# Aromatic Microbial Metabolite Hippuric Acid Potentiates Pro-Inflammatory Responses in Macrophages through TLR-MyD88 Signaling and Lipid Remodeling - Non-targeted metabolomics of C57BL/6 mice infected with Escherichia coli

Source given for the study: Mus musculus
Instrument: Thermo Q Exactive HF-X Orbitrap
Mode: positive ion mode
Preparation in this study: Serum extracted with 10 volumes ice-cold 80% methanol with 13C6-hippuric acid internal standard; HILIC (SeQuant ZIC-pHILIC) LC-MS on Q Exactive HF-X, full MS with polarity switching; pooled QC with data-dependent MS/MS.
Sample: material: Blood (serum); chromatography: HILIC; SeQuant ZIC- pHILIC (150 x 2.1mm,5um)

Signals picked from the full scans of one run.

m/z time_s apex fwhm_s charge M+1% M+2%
60.057 517 4.7e5 11 - - -
363.208 517 2.6e5 11 - - -
278.248 517 1.2e5 65 - - -
104.046 517 1.1e5 25 - - -
126.081 517 1.1e5 10 - - -
217.107 518 4.4e6 29 - - -
125.079 518 6.0e5 11 - - -
89.055 518 2.7e5 12 - - -
125.088 518 2.2e5 10 - - -
106.062 518 2.0e5 11 - - -
127.080 519 4.3e5 12 - - -
203.054 519 3.5e5 12 - - -
212.079 519 1.4e5 61 - - -
113.071 519 1.2e5 27 - - -
354.908 519 1.2e5 16 - - -
88.112 521 3.7e5 51 - - -
183.102 521 3.3e5 31 - - -
130.967 521 1.2e5 24 - - -
165.055 522 1.2e5 27 - - -
205.159 522 1.1e5 57 - - -
112.087 523 6.2e5 208 - - -
120.066 523 4.3e5 75 - - -
212.113 523 1.5e5 39 - - -
126.067 523 1.3e5 161 - - -
86.060 524 2.3e6 8 - - -
392.288 524 1.2e5 20 - - -
193.159 524 1.1e5 36 - - -
152.128 525 3.5e6 7 - - -
212.088 525 4.3e5 11 - - -
274.932 525 2.2e5 10 - - -
58.065 525 1.5e5 15 - - -
110.105 525 1.2e5 27 - - -
352.910 525 1.1e5 22 - - -
204.123 526 1.1e5 45 - - -
204.160 526 1.1e5 10 - - -
141.114 527 3.5e6 79 - - -
237.185 527 1.1e5 28 - - -
382.877 527 1.1e5 36 - - -
212.090 528 7.7e5 36 - - -
245.150 528 2.0e5 110 - - -
332.194 530 3.2e5 12 - - -
172.040 530 2.2e5 10 - - -
212.121 531 3.2e5 63 - - -
165.091 531 1.3e5 23 - - -
93.059 532 8.0e5 9 - - -
135.089 532 2.8e5 9 - - -
90.055 532 2.3e5 33 - - -
167.143 532 1.2e5 60 - - -
212.099 533 1.7e6 3 - - -
127.076 533 3.4e5 10 - - -
365.106 534 2.2e5 43 - - -
164.137 534 1.3e5 119 - - -
105.074 535 2.0e6 12 - - -
396.916 535 3.9e5 37 - - -
128.954 535 1.2e5 25 - - -
130.159 536 3.9e6 17 1 8 -
59.061 536 3.8e6 26 - - -
400.888 536 1.8e5 79 - - -
158.154 537 3.9e6 9 - - -
127.076 539 3.7e5 5 - - -
88.040 539 1.1e5 10 - - -
318.939 540 2.7e5 20 - - -
469.939 540 2.3e5 25 - - -
313.984 541 4.0e5 42 - - -
190.108 542 3.2e6 19 - - -
124.097 542 2.7e6 7 - - -
86.060 542 2.2e6 17 - - -
180.087 542 2.3e5 28 - - -
217.107 543 4.5e6 21 - - -
152.129 543 3.6e6 79 - - -
391.961 543 6.2e5 39 1 27 15
474.894 543 2.0e5 34 - - -
390.965 543 1.7e5 33 - - -
212.091 544 7.4e5 14 - - -
106.065 544 1.2e5 31 - - -
61.040 545 2.0e6 33 - - -
95.061 545 5.3e5 215 - - -
156.139 545 4.3e5 41 - - -
287.006 545 1.7e5 9 - - -
150.113 545 1.2e5 8 - - -
168.123 547 2.0e6 23 - - -
265.024 547 7.0e5 9 - - -
154.085 547 2.1e5 12 - - -
232.191 548 1.3e5 165 - - -
165.089 548 1.3e5 31 - - -
86.060 549 1.9e6 15 - - -
212.090 549 8.3e5 37 - - -
154.090 549 4.5e5 6 - - -
392.206 549 1.9e5 11 - - -
154.063 549 1.7e5 9 - - -
123.081 549 1.7e5 68 - - -
365.163 549 1.6e5 8 - - -
85.076 549 1.3e5 7 - - -
146.118 549 1.3e5 80 - - -
193.144 549 1.3e5 43 - - -
227.165 549 1.1e5 15 - - -
172.134 550 2.5e6 41 - - -
135.061 550 5.2e5 11 - - -
232.052 550 4.5e5 8 - - -
88.052 550 4.3e5 10 - - -
